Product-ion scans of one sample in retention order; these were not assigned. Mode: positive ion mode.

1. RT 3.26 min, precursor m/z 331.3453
(313.2004 100)
(314.1028 13)
(256.1351 7)
(168.9507 7)
(195.0843 6)
(314.3790 5)
(260.9283 5)
(218.0577 5)
(311.9920 4)
(291.1480 4)
(283.8045 4)
(199.0845 3)
(307.9290 3)
(241.0218 3)
(306.8384 3)
(310.0568 3)
(163.8962 3)

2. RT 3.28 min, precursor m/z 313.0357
(295.0823 100)
(268.0078 95)
(293.1414 85)
(249.8661 77)
(177.0027 75)
(133.1072 71)
(285.0530 69)
(275.9814 66)
(267.0507 64)
(241.1159 60)
(257.8970 60)
(287.8444 58)
(302.6795 57)
(283.1068 55)
(173.0843 54)
(288.7439 51)
(275.0836 47)
(297.0222 47)
(239.0065 46)
(160.0219 45)
(281.0842 43)
(178.0351 37)
(295.9713 36)
(143.0846 36)
(195.2407 36)
(276.9736 34)
(268.2402 33)
(233.1783 33)
(296.2402 32)
(109.1114 30)
(161.9908 30)
(213.0091 30)
(282.1783 29)
(180.9595 29)
(144.9184 28)
(255.9905 28)

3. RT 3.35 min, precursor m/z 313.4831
(295.8975 100)
(295.1121 72)
(267.9344 43)
(221.9417 37)
(296.0687 30)
(299.0052 30)
(187.9410 28)
(311.8914 27)
(296.9278 22)
(252.9926 22)
(285.9715 21)
(269.8990 19)
(151.0653 18)
(149.1133 16)
(267.2770 15)
(277.1643 13)
(257.0531 13)
(176.9336 12)
(293.6793 12)
(137.0228 12)
(270.9023 12)
(259.2735 12)
(288.9471 11)
(239.0022 11)
(286.8380 11)
(207.9724 11)
(293.9194 11)
(255.8051 11)
(159.1155 11)
(239.9616 10)
(265.8903 10)
(172.2233 10)
(215.9594 9)
(260.8968 9)

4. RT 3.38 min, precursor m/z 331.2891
(313.2070 100)
(314.1547 33)
(175.1156 11)
(312.1656 10)
(308.3589 10)
(251.1122 8)
(169.0104 8)
(311.0085 8)
(288.9535 7)
(295.1376 7)
(285.1207 6)
(151.1782 6)
(271.1408 6)
(296.0533 5)
(262.0531 5)
(109.0840 5)
(219.0605 5)
(308.6833 4)
(198.0395 4)
(191.0532 4)
(246.0601 4)
(186.9903 4)
(263.8655 3)

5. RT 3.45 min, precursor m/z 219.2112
(147.1469 100)
(206.9278 86)
(203.1151 70)
(134.9904 68)
(189.1470 65)
(173.0846 36)
(155.1773 19)
(179.2056 9)

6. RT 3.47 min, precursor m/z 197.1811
(179.0671 100)
(141.0770 28)
(139.0587 22)
(137.0745 19)
(133.1256 4)
(180.0065 4)
(151.1370 4)
(138.0877 4)
(160.9593 3)

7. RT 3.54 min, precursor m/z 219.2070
(159.0482 100)
(175.1175 80)
(194.8655 70)
(111.0530 70)
(198.0530 59)
(161.2020 58)
(199.9940 56)
(201.1654 54)
(188.9924 53)
(200.8986 41)
(125.0222 39)
(176.9906 31)
(199.8011 23)
(199.1452 21)
(146.9584 18)
(189.1593 7)

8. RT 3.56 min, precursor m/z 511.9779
(315.9505 100)
(495.1324 73)
(493.1053 67)
(492.1341 58)
(502.4684 50)
(467.0714 36)
(493.4964 31)
(466.0981 27)
(331.9302 25)
(332.1525 24)
(244.9905 24)
(480.7409 24)
(456.8032 23)
(464.9835 21)
(453.2867 18)
(469.7717 18)
(480.0190 18)
(469.0852 17)
(454.1467 17)
(463.0844 16)
(496.0977 15)
(413.4162 15)
(398.2057 15)
(488.1785 14)
(480.9991 14)
(380.4112 13)
(291.0848 13)
(439.8033 13)
(413.2467 12)
(317.9907 12)
(164.0843 12)
(464.0244 12)
(471.9353 12)
(466.7886 12)
(332.9550 12)
(485.3687 12)

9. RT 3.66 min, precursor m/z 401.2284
(383.0740 100)
(133.0401 49)
(384.1752 26)
(195.0675 22)
(295.1619 21)
(144.8430 20)
(214.9944 19)
(310.0385 18)
(356.0826 17)
(392.4800 14)
(351.0766 14)
(313.0139 14)
(189.0467 14)
(207.1827 14)
(375.2799 13)
(233.0338 12)
(354.0562 12)
(357.1115 11)
(398.0855 11)
(216.1111 10)
(315.0843 10)
(173.0843 10)
(380.3702 10)
(255.9907 10)
(171.0294 10)
(231.9284 9)
(368.0530 9)
(317.0219 9)
(383.2892 9)
(342.2719 9)
(163.0760 9)
(330.9908 9)
(165.1226 8)
(343.0649 8)
(176.9474 8)
(382.1504 8)

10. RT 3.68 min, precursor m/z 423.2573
(404.0592 100)
(392.0089 93)
(390.0545 63)
(377.0764 62)
(405.8671 59)
(421.2104 57)
(364.0229 50)
(333.9657 42)
(386.0939 40)
(224.8030 39)
(357.4316 37)
(405.1790 37)
(271.2096 36)
(395.2405 35)
(302.0003 34)
(310.1155 33)
(285.1785 30)
(353.9280 30)
(279.0523 30)
(343.9017 27)
(386.8191 27)
(362.9554 26)
(326.0220 26)
(334.0981 25)
(400.3031 25)
(335.0915 24)
(384.0423 24)
(362.0275 24)
(350.3970 24)
(287.0533 24)
(266.8965 24)
(390.8975 23)
(377.8418 21)
(419.3034 21)
(341.0018 21)
(239.0759 20)

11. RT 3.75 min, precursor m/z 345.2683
(313.0905 100)
(314.0591 17)
(169.0713 15)
(327.1042 9)
(328.1174 3)

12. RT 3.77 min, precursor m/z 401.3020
(383.1254 100)
(385.0448 67)
(357.1866 56)
(133.1115 47)
(189.0597 44)
(339.1788 40)
(145.0695 35)
(384.2494 34)
(251.0924 32)
(295.0681 31)
(381.7845 31)
(311.9656 29)
(177.1069 26)
(176.9275 25)
(313.1732 25)
(195.0396 24)
(206.9303 23)
(306.8344 23)
(338.0458 23)
(223.0530 20)
(232.9132 19)
(239.1432 18)
(340.1304 17)
(376.8485 17)
(399.2717 16)
(379.0789 16)
(283.0539 15)
(366.0892 15)
(265.0219 14)
(257.0850 14)
(275.1469 13)
(327.0845 13)
(171.0227 13)
(146.9569 13)
(378.4593 13)
(372.0919 13)

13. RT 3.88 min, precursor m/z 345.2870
(313.0540 100)
(304.0331 35)
(328.0490 29)
(309.1134 29)
(326.9591 25)
(255.0534 19)
(325.9819 19)
(327.1746 17)
(244.8656 17)
(313.9689 15)
(327.7408 15)
(323.9673 14)
(329.9284 14)
(159.1157 14)
(285.0532 14)
(230.0482 14)
(291.1781 13)
(249.0527 13)
(298.0710 13)
(332.8156 13)
(121.0214 12)
(330.8991 12)
(310.2155 12)
(310.0217 12)
(214.0524 12)
(282.1469 11)
(300.0408 11)
(215.1780 11)
(342.8036 10)
(155.0844 9)
(305.9905 9)
(285.8964 9)
(147.0217 8)
(168.9932 8)
(325.2180 8)

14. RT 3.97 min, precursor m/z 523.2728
(273.0518 100)
(504.0984 26)
(507.0914 19)
(476.1516 19)
(477.1333 16)
(503.8013 13)
(503.0023 13)
(506.0636 13)
(296.2408 12)
(459.0749 12)
(321.0421 12)
(481.1165 11)
(490.0536 10)
(492.2703 10)
(484.6626 10)
(464.8031 10)
(493.0230 9)
(257.9878 9)
(299.9268 9)
(394.8420 8)
(380.1365 8)
(504.5856 8)
(324.1155 8)
(447.2498 8)
(514.3656 7)
(459.8660 7)
(311.8757 7)
(464.9986 6)
(271.1781 6)
(390.2106 6)
(261.8967 6)
(265.0844 6)
(469.9265 6)
(378.1780 6)
(351.0532 6)
(479.0484 6)

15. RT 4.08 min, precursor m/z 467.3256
(449.2211 100)
(423.1034 66)
(450.0249 60)
(414.9281 45)
(448.0100 43)
(336.0317 34)
(457.3860 30)
(267.1020 28)
(465.1467 27)
(391.1619 27)
(420.7739 26)
(433.0628 25)
(406.9856 24)
(422.8785 24)
(436.1721 22)
(450.2564 21)
(448.7806 21)
(295.8656 21)
(335.0785 20)
(406.2567 20)
(453.2405 20)
(429.1157 20)
(398.9906 19)
(450.5050 19)
(330.2092 19)
(363.2722 18)
(410.0208 18)
(445.1570 18)
(297.9435 18)
(365.0217 17)
(421.7859 17)
(286.0797 17)
(278.1157 17)
(299.0106 17)
(370.0614 16)
(409.1540 16)

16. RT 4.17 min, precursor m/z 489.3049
(471.2456 100)
(445.1576 92)
(239.0630 65)
(215.0875 63)
(295.0919 57)
(177.0623 57)
(339.1708 51)
(195.0883 48)
(401.1836 46)
(472.2328 45)
(383.2015 36)
(189.0372 34)
(327.1930 33)
(470.7714 31)
(145.0731 30)
(251.0955 29)
(283.1917 28)
(446.0507 22)
(473.0521 21)
(442.9128 21)
(470.1487 21)
(445.3721 21)
(220.9403 19)
(259.0784 19)
(329.0245 17)
(436.4188 17)
(468.0221 16)
(415.2095 15)
(470.4947 15)
(384.0736 14)
(473.3374 14)
(309.1156 13)
(172.0203 12)
(237.1785 12)
(240.0846 12)
(313.0696 11)

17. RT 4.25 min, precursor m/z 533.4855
(215.1042 100)
(445.2524 90)
(339.1403 90)
(177.0148 84)
(489.1926 82)
(295.1292 54)
(195.0740 52)
(239.0501 49)
(251.0209 49)
(283.0565 48)
(383.1158 48)
(515.1906 42)
(514.0354 42)
(221.1016 42)
(189.0835 41)
(233.0371 34)
(171.1482 31)
(474.8401 29)
(401.1590 24)
(296.1783 20)
(471.1638 19)
(357.0141 18)
(188.7805 17)
(239.2226 17)
(488.2127 16)
(427.1610 16)
(207.0809 16)
(490.1166 16)
(186.8383 15)
(319.0415 15)
(496.1459 14)
(446.2959 14)
(402.1148 14)
(503.1093 14)
(269.1100 13)
(502.0434 13)

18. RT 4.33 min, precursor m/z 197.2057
(179.0617 100)
(153.1157 70)
(156.9282 15)
(137.0157 10)
(176.8344 7)
(111.0515 4)

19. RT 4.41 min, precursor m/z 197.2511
(179.1085 100)
(176.9876 94)
(152.9583 82)
(123.0535 25)
(157.0221 23)
(155.9265 18)
(153.0683 17)
(132.9866 4)

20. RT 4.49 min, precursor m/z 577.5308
(557.9641 100)
(559.0039 40)
(514.0205 24)
(559.9978 9)
(539.9837 9)
(561.0370 7)
(515.0693 7)
(517.0092 7)
(427.0103 5)
(496.0528 4)
(541.0288 4)
(530.0137 3)
(466.1093 3)
(489.2714 3)
(177.0320 3)

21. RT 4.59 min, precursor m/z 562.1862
(543.9757 100)
(525.9873 50)
(544.9567 43)
(482.0043 34)
(499.9888 25)
(526.9684 21)
(500.9766 14)
(482.9671 12)
(527.9697 6)
(545.9852 5)
(438.0082 4)
(460.0223 4)
(483.9784 4)
(498.0024 4)
(441.9633 3)
(463.9293 3)

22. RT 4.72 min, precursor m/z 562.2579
(543.9746 100)
(500.0568 44)
(525.9789 43)
(544.9894 33)
(482.0002 25)
(386.0978 24)
(527.0111 15)
(314.0298 14)
(546.0344 14)
(483.0219 10)
(542.8961 9)
(524.9825 8)
(520.1041 8)
(528.0499 8)
(414.1436 7)
(501.0583 7)
(519.1310 6)
(502.1387 6)
(518.1393 6)
(439.9396 5)
(543.2662 5)
(508.3828 5)
(442.0439 4)
(368.0465 4)
(433.4167 4)
(537.2496 4)
(205.9595 4)
(506.0216 4)
(529.9039 4)
(458.8850 3)
(498.0035 3)
(484.1366 3)
(532.0865 3)
(516.9114 3)
(420.0921 3)
(472.1376 3)

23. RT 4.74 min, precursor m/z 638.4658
(621.2374 100)
(622.2132 22)
(486.0823 12)
(620.1786 4)
(577.1969 3)
(487.1823 3)

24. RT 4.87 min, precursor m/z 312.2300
(145.0564 100)
(177.0433 78)
(188.0545 28)
(218.0399 27)
(176.0569 23)
(162.0246 17)
(192.0714 15)
(143.0067 15)
(117.0909 12)
(137.0515 10)
(268.0591 9)
(121.0853 8)
(235.1111 8)
(297.0811 8)
(175.0281 7)
(144.0543 6)
(115.1050 6)
(146.0965 6)
(136.1143 6)
(277.0008 6)
(267.0846 6)
(295.0907 6)
(263.0183 6)
(178.0506 5)
(160.0444 5)
(293.0708 5)
(282.0181 5)
(269.0133 5)
(294.1057 5)
(266.0184 4)
(254.0207 4)
(189.9839 4)
(284.0751 4)
(119.1322 3)
(237.0982 3)
(278.9977 3)

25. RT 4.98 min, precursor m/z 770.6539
(753.3345 100)
(754.3322 24)
(753.0128 15)
(753.9778 6)
(735.4332 6)
(751.9797 5)
(733.0779 5)
(588.0812 5)
(751.5103 5)
(751.0802 5)
(497.0771 5)
(709.9008 4)
(665.3267 4)
(603.2523 4)
(719.2096 4)
(667.8975 4)
(559.4283 4)
(734.2301 4)
(544.9575 3)
(488.9220 3)
(677.9906 3)
(734.9316 3)
(733.9802 3)

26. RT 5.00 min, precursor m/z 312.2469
(145.0561 100)
(293.1902 64)
(292.1602 36)
(176.9926 34)
(218.0129 32)
(172.1918 31)
(176.1088 30)
(280.1418 28)
(246.0189 24)
(294.0099 23)
(120.9098 23)
(264.9897 22)
(294.9956 21)
(283.1097 19)
(192.0219 19)
(267.0082 18)
(298.9041 18)
(143.0451 18)
(274.9907 18)
(297.0644 17)
(232.9592 17)
(151.1444 17)
(149.0550 15)
(206.9505 15)
(203.0215 15)
(133.0778 15)
(268.0216 14)
(145.9769 14)
(161.9743 13)
(141.9034 13)
(181.1814 13)
(269.2085 13)
(182.1776 13)
(273.1786 12)
(276.1214 12)
(253.2158 12)

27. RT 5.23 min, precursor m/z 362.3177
(242.9999 100)
(347.9494 84)
(349.9563 45)
(343.0730 37)
(345.0397 29)
(327.0208 18)
(344.1429 16)
(273.0990 15)
(326.1288 13)
(317.1785 13)
(357.4325 12)
(356.9151 11)
(349.0191 11)
(319.0822 11)
(351.0570 11)
(217.2594 11)
(346.9627 10)
(301.0342 9)
(345.9732 9)
(324.9925 9)
(344.7803 8)
(271.1729 8)
(243.9560 8)
(228.0075 7)
(349.3996 7)
(303.2179 7)
(282.0735 7)

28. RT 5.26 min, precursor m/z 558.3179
(470.0601 100)
(471.0238 34)
(514.0780 33)
(540.0707 19)
(515.0410 16)
(498.0631 13)
(541.0538 8)
(472.0666 8)
(482.0558 8)
(541.9340 7)
(496.0496 7)
(457.1023 7)
(516.0289 7)
(458.0680 5)
(513.1318 4)
(412.0653 3)
(483.0564 3)
(443.0817 3)

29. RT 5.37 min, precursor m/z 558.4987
(498.0205 100)
(470.0578 69)
(541.9725 46)
(514.0654 24)
(471.0547 21)
(540.0589 19)
(541.0402 19)
(496.0701 15)
(458.0747 13)
(515.0665 13)
(516.1734 6)
(457.1612 6)
(482.1188 6)
(412.1079 6)
(453.9878 5)
(538.9982 5)
(456.0683 5)
(472.1259 4)
(497.1023 4)
(524.0056 4)
(335.1229 3)
(442.0255 3)
(464.1033 3)
(523.0966 3)
(434.1081 3)
(480.0804 3)

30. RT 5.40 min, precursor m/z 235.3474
(207.0117 100)
(191.0760 74)
(215.0186 64)
(217.0834 54)
(189.0900 47)
(215.9621 46)
(220.0657 38)
(157.0815 33)
(205.0992 28)
(172.9550 27)
(192.9724 16)
(130.9015 15)
(174.9907 15)
(134.9904 14)
(109.0851 13)
(215.2498 12)
(165.0795 11)
(177.0850 11)
(161.2094 11)
(174.1471 11)
(107.1154 11)
(197.1647 9)
(166.0220 9)
(107.9587 7)
(105.0914 7)
(149.1505 6)
(159.0243 5)
(203.0775 5)
(206.0838 5)
(186.9916 4)
(148.8646 4)

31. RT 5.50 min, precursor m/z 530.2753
(442.0430 100)
(487.0132 96)
(468.0233 77)
(450.0536 63)
(486.0108 52)
(519.4579 52)
(519.1006 44)
(488.0829 40)
(443.0397 38)
(519.7000 37)
(513.0660 35)
(469.0801 33)
(451.1167 25)
(490.3312 25)
(518.4886 17)
(487.8053 15)
(514.0031 14)
(424.0765 14)
(512.0479 13)
(520.3171 13)
(491.2457 13)
(489.7727 12)
(486.7063 12)
(490.7275 12)
(491.0242 11)
(489.4079 11)
(505.6849 11)
(452.1032 10)
(488.4371 10)
(504.9190 9)
(516.4994 8)
(492.4846 8)
(469.9005 8)
(494.2468 8)
(496.8396 8)
(493.5090 8)

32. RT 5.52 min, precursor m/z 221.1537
(193.0250 100)
(177.0123 90)
(175.0217 77)
(206.0493 65)
(147.0534 50)
(203.0760 43)
(159.1156 38)
(173.1155 33)
(151.1029 32)
(107.0785 26)
(165.0843 21)
(148.9744 11)

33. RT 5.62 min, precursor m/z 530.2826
(511.1091 100)
(405.2157 63)
(512.0526 59)
(487.0807 54)
(467.9865 54)
(485.1690 52)
(469.0206 46)
(449.9622 45)
(513.0294 42)
(485.9572 40)
(487.9296 32)
(406.0883 31)
(495.0419 30)
(441.9005 29)
(402.9467 28)
(404.0631 27)
(514.2652 26)
(510.2415 26)
(483.0387 25)
(493.9565 25)
(519.5314 24)
(448.9402 23)
(519.8068 22)
(233.0230 21)
(274.0966 21)
(498.0723 19)
(450.7885 19)
(388.6784 19)
(494.2566 18)
(493.0504 18)
(507.8400 18)
(487.4395 17)
(498.7097 17)
(242.0217 17)
(443.0528 16)
(428.8834 16)

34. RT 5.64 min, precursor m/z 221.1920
(177.1094 100)
(175.0429 45)
(201.0855 35)
(193.0842 27)
(161.1469 19)
(149.0757 15)
(202.9903 13)
(194.9908 13)
(122.0838 11)
(173.0520 11)
(204.0208 8)
(107.1446 7)
(161.9544 5)

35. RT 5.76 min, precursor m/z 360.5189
(325.0195 100)
(316.1106 98)
(341.1578 54)
(342.0782 53)
(332.0656 49)
(326.1431 23)
(343.0041 23)
(191.0488 17)
(299.1433 15)
(333.0056 15)
(314.1724 14)
(317.0475 14)
(323.0944 14)
(317.9371 11)
(221.1178 11)
(330.1857 10)
(342.3746 10)
(342.7797 9)
(224.9906 9)
(324.1783 9)
(323.6785 9)
(336.2097 9)
(328.9592 8)
(255.0217 8)
(332.3839 8)
(295.0533 8)
(228.0531 8)
(300.9025 7)
(214.9428 7)
(297.0239 7)
(212.9915 7)
(340.1647 7)
(192.2405 7)
(331.1977 7)
(256.9283 6)
(147.0843 6)

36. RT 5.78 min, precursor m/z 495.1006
(477.0941 100)
(459.0762 31)
(478.0865 21)
(263.0583 19)
(245.0804 17)
(460.1179 12)
(349.0849 9)
(357.0662 7)
(475.1517 6)
(476.1479 6)
(246.0388 5)
(452.0660 5)
(330.9938 5)
(372.9335 4)
(450.0673 4)
(392.0890 4)
(396.0222 4)
(461.0896 3)
(449.0805 3)
(391.1261 3)
(264.0575 3)

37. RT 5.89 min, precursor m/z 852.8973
(706.4291 100)
(707.3836 47)
(398.3390 24)
(708.3833 13)
(399.3269 7)

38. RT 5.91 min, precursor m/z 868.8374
(722.3820 100)
(706.4278 99)
(398.3071 56)
(723.3945 36)
(707.3901 34)
(399.4174 10)
(724.3325 7)
(560.2728 6)
(380.3036 5)
(708.4201 4)
(849.2955 3)
(850.5683 3)

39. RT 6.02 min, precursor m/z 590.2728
(572.0099 100)
(510.0308 48)
(554.0227 37)
(572.9910 33)
(528.0488 25)
(529.0483 21)
(555.0105 21)
(511.0622 19)
(573.9972 8)
(466.1034 5)
(542.0137 4)
(512.0468 4)
(571.0681 4)
(556.0188 4)
(530.0942 3)
(488.0294 3)

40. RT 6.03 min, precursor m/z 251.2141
(233.0533 100)
(221.0573 84)
(207.1040 26)
(222.0014 4)

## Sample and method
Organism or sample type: Fungi
MS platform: amaZon X
Preparation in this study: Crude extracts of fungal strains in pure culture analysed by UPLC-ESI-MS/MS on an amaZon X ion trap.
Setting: root endosphere isolate
Material: crude extract of pure fungal culture
Method: UPLC-ESI-MS/MS, amaZon X
Data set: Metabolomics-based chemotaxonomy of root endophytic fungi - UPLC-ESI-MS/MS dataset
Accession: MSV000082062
